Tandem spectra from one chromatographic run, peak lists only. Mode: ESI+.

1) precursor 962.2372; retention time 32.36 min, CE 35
869.995/100

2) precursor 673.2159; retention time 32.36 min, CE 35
303.297/67
626.360/43
627.218/100
631.237/80
635.488/79

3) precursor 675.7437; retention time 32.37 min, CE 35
183.628/14
586.009/18
610.328/100

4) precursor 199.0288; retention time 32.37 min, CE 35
69.031/5
82.998/11
84.021/5
85.908/24
93.043/8
98.128/10
107.007/24
111.012/29
121.058/20
144.999/6
157.892/100
163.193/20

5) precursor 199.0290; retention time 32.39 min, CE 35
69.050/9
78.962/6
91.022/4
92.991/16
94.966/10
97.108/55
100.093/18
108.908/6
110.081/8
111.002/16
112.124/14
128.012/13
129.060/11
153.106/14
155.066/18
157.068/8
157.892/100
163.179/10
171.125/13
181.089/72

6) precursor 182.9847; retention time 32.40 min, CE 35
141.930/100
164.995/3

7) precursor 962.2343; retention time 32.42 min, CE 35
714.776/18
830.496/100
940.123/30
953.581/16

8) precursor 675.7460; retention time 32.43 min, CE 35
468.283/5
629.932/13
632.856/45
651.179/4
658.191/100

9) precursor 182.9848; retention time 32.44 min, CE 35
141.901/100

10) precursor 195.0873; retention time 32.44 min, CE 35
138.020/100
153.873/44
177.135/51
178.015/13

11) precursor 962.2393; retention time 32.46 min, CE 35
705.816/48
713.315/37
917.165/76
943.979/100

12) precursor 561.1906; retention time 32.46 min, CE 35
416.236/38
503.235/50
515.826/27
519.680/41
525.266/40
526.777/21
541.321/16
542.958/100

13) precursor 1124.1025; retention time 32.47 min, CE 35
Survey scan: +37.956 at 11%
299.883/15
300.683/100
514.850/28
577.255/12
603.793/39

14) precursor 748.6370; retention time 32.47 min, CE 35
468.039/31
618.066/89
619.709/22
661.031/54
668.713/32
710.397/100
718.389/65
720.968/40

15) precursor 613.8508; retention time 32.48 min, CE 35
220.254/52
527.098/29
556.273/23
558.640/64
576.706/32
580.371/100
583.036/56
595.089/42

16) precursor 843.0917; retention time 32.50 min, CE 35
771.736/100
783.604/44

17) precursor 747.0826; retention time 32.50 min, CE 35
269.162/29
635.108/55
673.108/100
688.896/22
719.034/25

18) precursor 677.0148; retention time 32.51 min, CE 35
482.332/47
497.123/39
608.715/20
616.495/100
628.406/29
633.462/44
640.374/45
641.890/70
643.813/49
654.173/51
658.899/87
667.147/17

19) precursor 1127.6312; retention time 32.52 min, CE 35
1067.458/100

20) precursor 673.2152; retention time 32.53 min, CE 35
386.127/20
627.173/32
637.634/65
642.387/100
654.802/90
658.874/25

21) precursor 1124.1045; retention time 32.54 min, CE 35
992.256/100

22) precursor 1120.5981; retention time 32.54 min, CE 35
677.632/30
984.625/40
990.075/32
1113.461/100

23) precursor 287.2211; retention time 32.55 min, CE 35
98.995/12
123.139/11
152.823/9
157.008/14
162.796/12
168.922/8
173.078/4
180.965/4
186.904/5
198.148/9
198.992/12
224.895/28
225.938/18
228.095/3
231.060/11
245.106/5
246.068/44
248.904/3
255.070/5
268.158/4
269.205/100
270.196/6

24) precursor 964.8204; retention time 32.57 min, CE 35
603.596/12
693.732/100
860.640/31
867.954/60
944.228/12

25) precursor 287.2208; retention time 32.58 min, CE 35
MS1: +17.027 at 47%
157.006/50
199.129/100
241.064/53
245.757/34
263.845/39
269.999/71

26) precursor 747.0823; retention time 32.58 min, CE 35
725.954/100

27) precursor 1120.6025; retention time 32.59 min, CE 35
316.254/68
454.818/30
990.411/100
1077.383/39
1082.574/88

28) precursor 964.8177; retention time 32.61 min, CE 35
472.405/40
506.424/12
530.305/100
878.659/31
916.592/96
946.829/82

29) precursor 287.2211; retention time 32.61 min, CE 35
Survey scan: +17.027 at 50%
132.822/8
147.094/9
174.998/7
177.196/5
188.954/6
209.907/10
213.199/25
216.950/3
224.973/19
243.097/7
244.124/15
245.088/13
245.771/22
269.305/100
269.990/5
277.807/13

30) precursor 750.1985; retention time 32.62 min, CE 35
656.337/100
658.810/21
679.102/24
728.126/53
731.375/26

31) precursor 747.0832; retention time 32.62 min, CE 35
468.016/93
618.296/46
699.718/53
704.954/100
711.225/86
718.078/71

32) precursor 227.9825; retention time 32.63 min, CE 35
186.879/100
209.137/9
209.943/6

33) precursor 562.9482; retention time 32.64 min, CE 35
285.712/64
514.030/47
516.890/13
539.241/44
546.206/100

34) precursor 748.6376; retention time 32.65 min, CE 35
285.279/17
431.138/63
704.150/42
718.819/85
730.626/42
731.240/50
746.526/100

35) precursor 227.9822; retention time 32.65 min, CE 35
186.989/100
207.138/6

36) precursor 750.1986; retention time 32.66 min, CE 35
439.886/14
652.846/46
705.873/49
731.899/100
739.112/69

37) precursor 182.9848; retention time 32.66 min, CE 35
141.836/100

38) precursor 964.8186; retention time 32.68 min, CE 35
674.017/24
905.550/93
949.823/100

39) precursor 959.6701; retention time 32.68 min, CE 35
520.898/100
556.315/38
571.454/92
885.824/41

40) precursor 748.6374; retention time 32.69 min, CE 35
666.583/6
692.906/11
730.057/35
735.912/38
737.529/100

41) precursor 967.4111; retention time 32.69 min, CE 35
366.525/34
428.094/83
707.262/100
950.532/57

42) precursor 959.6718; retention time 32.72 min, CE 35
904.612/30
913.803/100

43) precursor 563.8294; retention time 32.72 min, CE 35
434.050/14
438.317/27
457.179/14
476.470/15
477.452/17
482.229/22
486.739/28
500.917/6
544.046/11
545.959/100
547.111/20

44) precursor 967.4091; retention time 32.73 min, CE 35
651.612/15
920.949/8
933.208/100
957.528/61

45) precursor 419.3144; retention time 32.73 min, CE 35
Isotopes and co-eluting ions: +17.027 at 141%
149.132/60
288.247/60
293.270/86
309.184/33
333.114/34
356.931/25
378.250/100
379.175/31

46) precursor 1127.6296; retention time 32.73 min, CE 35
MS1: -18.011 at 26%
780.272/100
1110.157/71

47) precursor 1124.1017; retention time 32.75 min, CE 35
765.711/41
992.086/21
998.420/100

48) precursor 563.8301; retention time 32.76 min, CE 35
374.050/13
435.872/23
456.928/54
488.975/13
513.425/88
543.334/82
543.952/62
545.962/100
554.309/36

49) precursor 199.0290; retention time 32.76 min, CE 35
71.956/10
78.958/13
80.929/13
82.926/30
92.925/16
94.925/31
96.090/20
96.947/26
100.020/11
106.887/18
107.861/33
111.109/36
113.900/30
120.994/26
128.114/33
139.000/14
142.158/21
142.982/12
155.047/15
157.844/100
163.074/24
181.168/29

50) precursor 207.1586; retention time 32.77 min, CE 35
88.876/12
132.971/36
144.972/50
150.950/100
188.960/11

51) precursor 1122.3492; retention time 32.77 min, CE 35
509.407/10
665.913/10
667.111/27
778.429/31
878.228/5
990.024/100

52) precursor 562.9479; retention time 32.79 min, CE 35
503.181/47
521.958/89
526.926/93
543.020/19
544.319/57
545.023/100
545.785/18

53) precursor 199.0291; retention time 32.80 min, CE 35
71.937/7
82.957/36
92.959/5
95.043/16
97.944/10
107.068/6
110.934/39
114.131/11
119.905/6
121.037/9
124.994/15
127.981/19
135.011/14
136.044/4
139.131/3
152.133/8
152.990/5
157.884/100
162.999/19
170.208/8
170.913/14
181.132/79

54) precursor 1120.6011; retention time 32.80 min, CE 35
478.967/22
489.300/24
649.844/83
890.127/100
957.513/22
970.005/52
990.486/68

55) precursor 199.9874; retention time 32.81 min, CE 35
110.092/14
155.118/36
158.882/100

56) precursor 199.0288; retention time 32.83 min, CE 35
74.090/21
81.054/20
83.009/30
87.966/14
94.091/11
97.079/10
109.110/27
111.067/64
135.064/30
139.130/10
142.089/72
157.944/100
163.013/10
171.039/45
181.046/39

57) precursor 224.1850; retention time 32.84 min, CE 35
176.815/5
182.960/100
192.957/3
200.899/7
207.154/34

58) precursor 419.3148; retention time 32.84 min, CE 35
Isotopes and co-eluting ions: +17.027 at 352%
292.839/54
378.089/100
379.115/48
396.671/7
401.744/43

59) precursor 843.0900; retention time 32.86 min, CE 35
699.627/40
835.128/100

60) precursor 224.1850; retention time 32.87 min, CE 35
182.811/100
200.945/20
204.020/3
206.043/6
207.170/78
208.055/13

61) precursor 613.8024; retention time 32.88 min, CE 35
357.061/100
482.223/47
553.163/74
568.525/19
569.709/60
576.199/44
586.306/76
595.506/29
596.529/41
605.745/65

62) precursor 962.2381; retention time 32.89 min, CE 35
642.334/23
709.782/72
927.964/82
941.312/23
943.928/42
944.634/100
957.713/100

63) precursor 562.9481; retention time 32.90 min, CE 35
443.885/31
472.374/13
491.522/47
500.277/36
521.611/20
527.275/27
544.744/17
546.628/83
553.467/100

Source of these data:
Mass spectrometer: LTQ-FT (Thermo Fisher Scientific)
Sample: a blank or control run
Project: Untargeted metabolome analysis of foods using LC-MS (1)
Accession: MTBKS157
